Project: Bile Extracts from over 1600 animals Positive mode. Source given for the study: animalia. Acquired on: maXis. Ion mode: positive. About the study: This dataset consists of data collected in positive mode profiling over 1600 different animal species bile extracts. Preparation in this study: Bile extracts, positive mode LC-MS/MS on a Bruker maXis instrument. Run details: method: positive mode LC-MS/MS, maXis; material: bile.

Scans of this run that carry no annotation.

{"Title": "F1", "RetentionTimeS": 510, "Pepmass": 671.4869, "m_z": [97.099, 112.094, 192.902, 200.956, 226.955, 242.848, 264.271, 270.986, 335.178, 335.212, 337.235, 338.255, 352.826, 391.251, 437.162, 531.346, 557.344, 589.382, 669.443, 669.501, 671.485], "RelativeIntensity": [3, 3, 3, 19, 4, 2, 3, 3, 3, 10, 4, 2, 3, 3, 3, 3, 2, 2, 5, 3, 100]}

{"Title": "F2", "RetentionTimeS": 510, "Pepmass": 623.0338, "m_z": [125.995, 200.955, 226.948, 245.934, 248.982, 265.946, 269.936, 287.953, 291.931, 329.957, 331.954, 333.946, 349.973, 351.944, 351.971, 373.964, 393.971, 395.969, 411.985, 413.976, 415.969, 455.992, 475.985, 477.001, 477.990, 478.980, 495.991, 539.890, 540.008, 540.969, 542.021, 557.970, 558.013, 559.011, 621.408, 623.035], "RelativeIntensity": [6, 9, 15, 6, 8, 9, 9, 12, 8, 6, 13, 7, 8, 9, 10, 7, 37, 10, 8, 21, 13, 24, 21, 9, 39, 8, 6, 8, 100, 7, 7, 11, 34, 7, 7, 78]}

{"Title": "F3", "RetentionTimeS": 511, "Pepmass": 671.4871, "m_z": [153.100, 158.961, 174.984, 200.908, 200.954, 207.101, 216.921, 219.909, 226.952, 234.912, 241.134, 270.977, 319.147, 328.966, 333.203, 335.214, 337.112, 365.952, 375.230, 391.254, 407.303, 417.009, 431.269, 529.348, 540.406, 541.283, 541.348, 542.313, 557.395, 581.341, 669.421, 669.486, 671.485], "RelativeIntensity": [5, 7, 5, 7, 27, 6, 10, 5, 9, 5, 5, 10, 5, 5, 8, 13, 5, 5, 5, 8, 5, 5, 6, 6, 6, 5, 8, 8, 8, 7, 7, 6, 100]}

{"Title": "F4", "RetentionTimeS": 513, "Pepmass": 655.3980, "m_z": [135.004, 158.968, 200.955, 216.924, 226.952, 244.976, 248.864, 270.974, 307.136, 312.932, 357.216, 481.304, 525.285, 553.304, 569.358, 571.287, 571.376, 573.314, 613.191, 613.294, 613.351, 614.284, 614.354, 616.357, 653.400, 653.461, 655.397], "RelativeIntensity": [4, 5, 10, 5, 6, 3, 3, 4, 3, 3, 3, 3, 3, 5, 3, 5, 3, 4, 3, 4, 21, 3, 6, 3, 4, 7, 100]}

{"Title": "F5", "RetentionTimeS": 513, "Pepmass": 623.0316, "m_z": [135.004, 154.071, 158.959, 212.921, 216.919, 226.956, 248.921, 265.944, 269.938, 287.950, 292.918, 309.966, 311.956, 329.947, 331.942, 352.930, 393.969, 413.976, 415.970, 455.986, 457.955, 457.997, 475.963, 476.000, 477.945, 477.989, 478.982, 498.973, 519.988, 540.007, 541.018, 557.998, 559.008, 620.462, 621.401, 623.025], "RelativeIntensity": [6, 4, 11, 5, 10, 16, 6, 5, 5, 5, 6, 6, 6, 7, 10, 7, 20, 11, 14, 23, 6, 7, 9, 16, 13, 39, 5, 5, 5, 100, 10, 25, 6, 5, 6, 85]}

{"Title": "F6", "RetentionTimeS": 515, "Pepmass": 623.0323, "m_z": [125.997, 188.015, 200.951, 216.926, 226.954, 243.940, 267.952, 269.938, 271.924, 287.944, 289.945, 290.925, 311.948, 331.958, 333.000, 333.930, 349.962, 351.963, 352.948, 393.969, 395.971, 413.975, 415.970, 455.987, 475.986, 477.992, 478.979, 494.000, 539.839, 540.004, 541.006, 557.935, 558.005, 559.022, 621.525, 623.032], "RelativeIntensity": [5, 4, 9, 13, 14, 4, 5, 7, 5, 10, 17, 5, 5, 9, 5, 4, 4, 13, 5, 28, 6, 26, 13, 23, 30, 48, 8, 5, 5, 100, 10, 5, 32, 5, 6, 71]}

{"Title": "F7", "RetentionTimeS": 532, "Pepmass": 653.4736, "m_z": [135.018, 158.957, 158.974, 174.955, 200.955, 216.919, 226.944, 242.948, 244.938, 244.984, 245.974, 253.883, 310.930, 312.837, 317.206, 318.216, 319.205, 323.036, 337.243, 373.238, 378.903, 429.345, 651.520, 653.471], "RelativeIntensity": [1, 2, 2, 2, 3, 2, 2, 3, 2, 3, 2, 2, 2, 2, 17, 2, 2, 2, 2, 6, 1, 1, 3, 100]}

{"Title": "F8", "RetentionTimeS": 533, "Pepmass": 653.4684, "m_z": [109.099, 158.965, 174.959, 184.893, 200.953, 216.921, 226.953, 244.974, 277.204, 278.217, 285.284, 310.933, 317.139, 317.208, 318.156, 318.212, 333.234, 336.924, 337.265, 373.229, 374.226, 651.441, 651.486, 653.472], "RelativeIntensity": [3, 3, 2, 2, 2, 2, 5, 4, 2, 2, 2, 2, 2, 24, 2, 4, 2, 2, 3, 9, 3, 1, 4, 100]}

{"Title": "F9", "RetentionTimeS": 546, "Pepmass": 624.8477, "m_z": [158.966, 190.940, 200.950, 216.917, 218.918, 226.954, 227.948, 292.924, 294.940, 326.880, 329.928, 352.878, 352.915, 393.966, 394.929, 414.951, 415.914, 415.949, 455.881, 455.981, 457.964, 475.954, 475.994, 477.989, 539.879, 539.999, 541.001, 558.015, 560.028, 602.015, 621.437, 621.895, 622.031, 622.611, 622.904, 623.038], "RelativeIntensity": [7, 2, 7, 8, 7, 20, 2, 2, 2, 2, 3, 2, 3, 7, 2, 3, 2, 3, 3, 6, 2, 2, 4, 10, 3, 14, 6, 12, 2, 2, 2, 3, 100, 2, 4, 22]}

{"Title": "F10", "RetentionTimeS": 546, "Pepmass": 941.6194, "m_z": [135.001, 158.960, 190.924, 200.920, 200.956, 216.922, 226.951, 227.954, 270.965, 270.986, 271.981, 294.949, 312.960, 326.890, 336.925, 340.288, 362.922, 394.885, 395.895, 404.900, 430.922, 437.177, 462.877, 464.898, 494.961, 498.874, 498.912, 530.826, 562.839, 572.901, 580.797, 659.376, 685.384, 686.396, 937.045, 941.619], "RelativeIntensity": [5, 11, 4, 4, 13, 6, 26, 4, 4, 5, 4, 4, 4, 6, 8, 4, 7, 5, 4, 4, 6, 5, 5, 6, 4, 4, 4, 4, 4, 4, 4, 10, 7, 4, 4, 100]}

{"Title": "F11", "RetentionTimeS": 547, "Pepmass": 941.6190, "m_z": [135.003, 158.962, 200.926, 200.952, 216.922, 226.954, 265.254, 270.979, 307.048, 326.900, 336.925, 342.863, 347.096, 362.862, 362.917, 373.230, 376.815, 378.908, 394.889, 404.927, 424.018, 430.922, 432.909, 464.877, 468.823, 478.846, 540.825, 541.821, 543.404, 582.816, 605.590, 655.473, 659.353, 660.354, 685.380, 941.623], "RelativeIntensity": [2, 9, 2, 9, 3, 17, 2, 5, 2, 2, 9, 4, 3, 2, 4, 3, 2, 4, 4, 3, 3, 5, 3, 2, 3, 2, 3, 2, 2, 3, 2, 3, 11, 3, 5, 100]}

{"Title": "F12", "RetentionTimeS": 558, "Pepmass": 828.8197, "m_z": [133.076, 135.003, 140.977, 158.946, 158.972, 176.069, 184.077, 200.956, 216.880, 216.923, 218.925, 226.907, 226.952, 284.908, 286.032, 286.955, 294.930, 296.897, 332.954, 336.899, 352.893, 356.057, 362.925, 420.890, 422.938, 430.908, 488.857, 542.216, 556.858, 642.615, 825.562], "RelativeIntensity": [7, 10, 6, 8, 10, 8, 11, 25, 8, 65, 14, 18, 100, 6, 11, 11, 6, 5, 6, 7, 14, 6, 11, 22, 9, 11, 5, 9, 7, 5, 10]}

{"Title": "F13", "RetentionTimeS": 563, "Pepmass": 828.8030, "m_z": [158.964, 184.082, 200.947, 208.879, 216.892, 216.924, 217.124, 218.915, 226.953, 239.088, 244.947, 252.243, 270.972, 286.902, 294.941, 335.160, 352.894, 354.921, 362.935, 386.147, 420.881, 422.862, 430.900, 464.317, 489.388, 489.939, 825.566, 826.418, 826.493], "RelativeIntensity": [19, 7, 14, 6, 19, 35, 5, 9, 100, 5, 7, 5, 6, 5, 8, 5, 17, 5, 17, 5, 18, 6, 5, 5, 5, 6, 6, 5, 6]}

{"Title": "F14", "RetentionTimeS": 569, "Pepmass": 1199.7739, "m_z": [158.964, 200.956, 216.929, 226.952, 267.146, 355.053, 362.924, 420.868, 420.898, 422.876, 429.033, 430.912, 472.905, 514.886, 590.793, 724.795, 983.664, 1197.671, 1197.765, 1197.991, 1199.779], "RelativeIntensity": [7, 6, 5, 11, 3, 3, 8, 4, 4, 4, 3, 8, 3, 4, 3, 3, 3, 5, 4, 3, 100]}

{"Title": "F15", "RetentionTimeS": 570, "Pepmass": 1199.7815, "m_z": [158.969, 200.945, 221.082, 226.889, 226.954, 227.961, 294.940, 336.919, 345.963, 355.065, 359.030, 362.935, 404.908, 420.885, 422.879, 429.079, 430.893, 488.874, 518.948, 556.813, 614.850, 650.863, 660.830, 692.845, 744.875, 1197.766, 1199.788], "RelativeIntensity": [4, 6, 3, 3, 19, 3, 4, 4, 3, 5, 4, 10, 4, 4, 4, 3, 5, 3, 3, 3, 3, 3, 3, 3, 3, 3, 100]}

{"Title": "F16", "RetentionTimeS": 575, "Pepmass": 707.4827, "m_z": [190.919, 200.954, 226.949, 325.212, 326.212, 336.931, 547.370, 639.292, 639.494, 640.298, 640.341, 640.499, 641.401, 641.510, 642.501, 705.571], "RelativeIntensity": [1, 5, 2, 3, 2, 2, 1, 1, 100, 2, 2, 39, 2, 13, 3, 1]}

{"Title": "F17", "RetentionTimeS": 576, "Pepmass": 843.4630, "m_z": [140.038, 158.965, 159.973, 200.952, 216.922, 226.951, 227.961, 228.956, 229.019, 252.878, 270.978, 310.908, 336.934, 362.910, 430.899, 431.901, 639.337, 639.442, 639.506, 640.449, 640.484, 641.482, 773.558, 841.643, 841.685], "RelativeIntensity": [4, 100, 5, 6, 4, 98, 3, 5, 3, 3, 5, 5, 3, 5, 4, 5, 3, 10, 26, 5, 12, 6, 5, 4, 4]}

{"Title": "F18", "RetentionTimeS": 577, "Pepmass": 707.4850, "m_z": [158.955, 158.972, 174.964, 200.953, 216.923, 218.920, 226.945, 244.973, 281.134, 299.113, 300.992, 302.216, 325.187, 325.211, 336.932, 337.234, 359.252, 365.262, 436.351, 639.313, 639.494, 640.314, 640.498, 641.425, 641.491, 661.495, 704.579, 705.524, 705.592], "RelativeIntensity": [4, 4, 3, 17, 3, 2, 6, 2, 2, 3, 2, 2, 2, 3, 3, 2, 2, 2, 2, 4, 100, 2, 50, 4, 13, 2, 2, 2, 4]}

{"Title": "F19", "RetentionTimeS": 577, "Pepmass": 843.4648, "m_z": [158.966, 162.053, 184.081, 200.951, 213.010, 216.926, 226.952, 227.948, 267.104, 294.943, 312.953, 326.895, 327.114, 336.918, 352.906, 368.897, 434.843, 561.354, 588.775, 639.420, 639.467, 640.508, 840.612], "RelativeIntensity": [100, 5, 4, 21, 3, 4, 87, 5, 4, 4, 4, 5, 4, 5, 4, 4, 4, 5, 3, 4, 9, 7, 4]}

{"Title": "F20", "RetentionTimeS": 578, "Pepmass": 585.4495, "m_z": [95.078, 158.960, 159.967, 186.993, 200.076, 200.948, 216.919, 222.134, 226.953, 244.978, 252.880, 331.207, 331.242, 529.383, 530.357, 530.388, 555.440, 556.512, 583.455, 585.447], "RelativeIntensity": [3, 8, 3, 3, 3, 5, 4, 3, 9, 9, 3, 4, 3, 11, 3, 7, 3, 3, 3, 100]}

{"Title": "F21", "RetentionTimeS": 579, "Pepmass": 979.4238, "m_z": [145.004, 158.965, 159.969, 200.950, 218.925, 226.952, 227.957, 244.981, 294.937, 310.929, 312.059, 336.903, 336.934, 362.925, 362.970, 367.254, 404.910, 415.187, 430.889, 435.096, 437.884, 516.141, 639.485, 640.497, 640.545, 975.714, 976.757, 977.736], "RelativeIntensity": [1, 24, 1, 5, 2, 100, 3, 2, 10, 2, 1, 1, 2, 5, 2, 2, 2, 1, 1, 2, 1, 1, 2, 4, 1, 2, 1, 1]}

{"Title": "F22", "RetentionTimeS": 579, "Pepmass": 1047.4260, "m_z": [158.945, 158.968, 200.953, 216.921, 226.953, 227.955, 294.940, 362.924, 430.908, 432.958, 438.908, 472.895, 498.893, 634.860, 639.518, 662.217, 779.579, 981.792, 1045.717], "RelativeIntensity": [6, 11, 3, 2, 100, 4, 18, 20, 7, 2, 3, 2, 2, 2, 3, 2, 2, 2, 3]}

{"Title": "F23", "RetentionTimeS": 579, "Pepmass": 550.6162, "m_z": [216.928, 218.918, 226.936, 286.959, 298.346, 313.177, 323.152, 547.408], "RelativeIntensity": [100, 89, 64, 66, 89, 64, 67, 64]}

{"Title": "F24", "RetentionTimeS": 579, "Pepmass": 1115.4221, "m_z": [158.965, 200.957, 226.950, 227.955, 232.903, 270.970, 294.936, 354.158, 362.921, 363.930, 430.862, 430.909, 472.892, 498.885, 639.498, 640.508, 702.893, 981.701], "RelativeIntensity": [10, 2, 100, 5, 3, 3, 9, 3, 27, 4, 3, 11, 3, 4, 5, 2, 3, 3]}

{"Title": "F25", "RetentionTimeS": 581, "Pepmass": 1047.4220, "m_z": [158.965, 159.948, 200.933, 216.927, 226.951, 227.961, 228.964, 294.944, 327.217, 336.910, 362.925, 363.940, 406.964, 420.885, 430.855, 430.906, 503.993, 639.471, 642.892, 772.774, 979.725, 981.691], "RelativeIntensity": [13, 3, 4, 3, 100, 5, 5, 15, 3, 5, 18, 3, 3, 3, 3, 9, 3, 5, 4, 3, 3, 3]}

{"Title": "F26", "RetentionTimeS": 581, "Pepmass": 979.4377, "m_z": [158.966, 200.944, 218.920, 226.952, 227.960, 228.956, 293.007, 294.939, 299.121, 319.201, 333.171, 362.928, 362.981, 377.263, 378.917, 430.901, 436.878, 463.203, 504.948, 639.469, 639.496, 639.533, 975.637, 975.715, 976.711, 977.686, 979.444], "RelativeIntensity": [26, 4, 3, 100, 4, 3, 3, 5, 3, 3, 2, 8, 3, 2, 3, 5, 3, 2, 4, 3, 5, 3, 3, 3, 4, 4, 3]}

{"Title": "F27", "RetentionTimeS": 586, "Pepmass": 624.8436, "m_z": [158.947, 158.967, 165.008, 200.952, 212.879, 216.926, 218.913, 219.009, 226.913, 226.951, 227.950, 261.140, 286.912, 287.110, 289.939, 294.943, 311.292, 312.307, 324.260, 329.953, 331.959, 332.930, 339.371, 340.357, 351.961, 352.887, 352.954, 393.975, 415.968, 475.982, 540.014, 554.434, 621.860, 621.904, 622.029, 623.036], "RelativeIntensity": [4, 17, 3, 9, 3, 25, 6, 4, 6, 37, 8, 3, 4, 3, 5, 9, 12, 3, 3, 5, 8, 6, 3, 13, 4, 4, 3, 6, 4, 7, 17, 4, 7, 12, 100, 25]}

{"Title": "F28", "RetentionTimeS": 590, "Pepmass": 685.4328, "m_z": [685.433], "RelativeIntensity": [100]}

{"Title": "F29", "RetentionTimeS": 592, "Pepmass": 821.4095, "m_z": [104.110, 157.085, 158.109, 158.934, 158.966, 162.058, 200.956, 207.097, 209.123, 216.927, 218.913, 226.950, 227.949, 294.923, 340.932, 342.867, 344.871, 352.884, 422.882, 615.471, 616.500, 685.436, 686.282, 686.432, 687.300, 687.434, 688.366, 703.437, 704.434, 727.404, 819.496], "RelativeIntensity": [2, 3, 2, 3, 29, 2, 6, 3, 2, 4, 3, 30, 2, 2, 2, 2, 4, 2, 3, 6, 3, 100, 3, 42, 3, 9, 2, 3, 3, 2, 2]}

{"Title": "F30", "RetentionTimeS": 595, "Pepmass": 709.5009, "m_z": [158.967, 200.954, 201.938, 216.910, 226.032, 226.927, 226.952, 300.131, 325.213, 439.202, 440.178, 495.163, 495.267, 496.252, 497.273, 551.274, 551.330, 552.274, 552.320, 553.330, 574.520, 607.375, 608.365, 608.390, 608.426, 640.504, 641.359, 641.396, 641.511, 642.391, 642.516, 643.427, 643.521, 663.394, 663.459, 664.456], "RelativeIntensity": [6, 11, 2, 2, 2, 2, 3, 2, 2, 5, 2, 2, 23, 7, 3, 5, 24, 2, 12, 2, 2, 12, 4, 4, 3, 2, 3, 5, 100, 2, 35, 2, 11, 3, 11, 4]}

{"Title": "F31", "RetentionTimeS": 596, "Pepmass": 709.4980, "m_z": [158.964, 172.046, 175.949, 176.066, 200.953, 218.916, 226.943, 255.980, 268.950, 281.005, 325.205, 328.240, 439.206, 457.787, 495.249, 496.273, 551.328, 552.323, 575.526, 582.759, 607.355, 607.399, 608.356, 608.396, 639.451, 639.489, 641.270, 641.509, 641.607, 642.407, 642.514, 643.441, 643.510, 663.458, 664.468], "RelativeIntensity": [2, 2, 1, 1, 5, 2, 2, 2, 1, 2, 3, 2, 4, 1, 11, 6, 13, 5, 1, 1, 6, 13, 2, 3, 1, 1, 2, 100, 1, 6, 41, 2, 7, 6, 3]}

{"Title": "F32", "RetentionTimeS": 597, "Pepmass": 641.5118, "m_z": [135.007, 175.024, 200.952, 218.928, 226.956, 283.265, 311.291, 312.293, 639.375, 639.482, 639.527, 639.575, 641.506], "RelativeIntensity": [6, 5, 19, 9, 11, 11, 11, 5, 5, 5, 5, 15, 100]}

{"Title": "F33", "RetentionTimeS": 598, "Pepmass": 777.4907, "m_z": [158.968, 174.950, 176.073, 200.954, 202.990, 216.915, 223.145, 226.953, 294.936, 319.218, 336.903, 437.845, 607.393, 637.452, 641.261, 641.370, 641.518, 642.451, 642.512, 643.476, 643.528, 663.458, 774.620, 775.630], "RelativeIntensity": [6, 5, 5, 29, 7, 11, 5, 18, 7, 5, 6, 5, 6, 5, 5, 6, 100, 18, 51, 7, 19, 6, 6, 7]}

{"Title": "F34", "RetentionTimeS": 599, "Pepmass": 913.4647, "m_z": [135.010, 158.965, 175.014, 200.960, 216.917, 226.953, 227.958, 243.950, 250.186, 294.943, 352.890, 362.934, 368.894, 404.916, 447.885, 472.913, 615.505, 641.501, 909.725, 911.691, 911.737], "RelativeIntensity": [4, 48, 3, 12, 5, 100, 6, 5, 5, 5, 5, 5, 4, 4, 3, 3, 3, 7, 3, 5, 4]}

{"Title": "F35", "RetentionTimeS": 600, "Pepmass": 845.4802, "m_z": [158.968, 162.055, 200.950, 216.925, 225.109, 226.952, 243.942, 251.135, 298.869, 343.206, 379.345, 394.898, 504.836, 641.517, 642.520, 777.579, 842.617, 843.446, 843.634], "RelativeIntensity": [95, 6, 8, 9, 8, 100, 9, 6, 6, 6, 5, 6, 6, 24, 6, 6, 7, 7, 10]}

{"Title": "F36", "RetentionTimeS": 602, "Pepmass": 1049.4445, "m_z": [132.993, 148.034, 158.938, 158.963, 159.972, 200.951, 216.913, 226.953, 227.956, 294.935, 298.024, 311.018, 312.042, 362.924, 430.899, 514.878, 546.737, 641.513], "RelativeIntensity": [3, 3, 3, 14, 4, 5, 4, 100, 5, 9, 4, 3, 3, 14, 3, 4, 3, 4]}

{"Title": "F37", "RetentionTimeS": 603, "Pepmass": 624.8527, "m_z": [135.010, 158.932, 158.967, 191.113, 200.922, 200.953, 216.894, 216.924, 218.928, 226.953, 269.989, 311.296, 350.226, 351.967, 393.972, 395.973, 415.979, 455.981, 456.949, 477.990, 496.030, 540.017, 540.925, 541.014, 557.932, 558.007, 621.934, 622.033, 622.980, 623.042], "RelativeIntensity": [6, 4, 22, 4, 4, 8, 5, 27, 4, 36, 4, 8, 4, 5, 7, 4, 5, 4, 3, 8, 3, 21, 4, 4, 4, 10, 8, 100, 4, 19]}

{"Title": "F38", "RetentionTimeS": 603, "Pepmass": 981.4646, "m_z": [158.965, 159.989, 186.997, 200.768, 200.944, 216.923, 218.930, 226.955, 230.038, 259.976, 294.940, 336.935, 362.922, 420.888, 430.922, 432.912, 437.880, 442.881, 472.904, 506.913, 615.509, 641.508, 641.950, 651.831, 708.828, 977.728, 978.754, 979.671, 979.726], "RelativeIntensity": [12, 4, 4, 4, 6, 5, 4, 100, 4, 5, 16, 9, 18, 6, 8, 4, 4, 4, 6, 4, 4, 5, 4, 4, 5, 5, 4, 6, 8]}

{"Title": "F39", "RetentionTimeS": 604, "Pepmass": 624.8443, "m_z": [134.016, 134.994, 135.014, 158.964, 158.987, 200.954, 203.958, 216.892, 216.925, 218.920, 222.891, 226.952, 267.018, 269.922, 289.951, 292.905, 311.291, 331.949, 340.358, 350.947, 352.892, 393.968, 413.974, 415.961, 456.012, 475.996, 477.982, 539.964, 540.009, 541.005, 558.007, 559.018, 621.905, 622.033, 622.976, 623.037], "RelativeIntensity": [4, 4, 5, 21, 4, 21, 4, 4, 33, 15, 4, 54, 4, 4, 5, 4, 8, 7, 7, 4, 6, 4, 4, 4, 5, 7, 5, 8, 19, 4, 9, 4, 5, 100, 6, 18]}

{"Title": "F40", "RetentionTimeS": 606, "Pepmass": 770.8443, "m_z": [158.967, 163.096, 200.955, 216.922, 226.952, 227.952, 270.969, 294.941, 298.896, 301.034, 328.887, 359.179, 362.926, 363.928, 430.889, 430.918, 498.901, 642.483], "RelativeIntensity": [14, 2, 2, 4, 100, 3, 4, 6, 2, 2, 2, 2, 14, 2, 4, 4, 2, 2]}
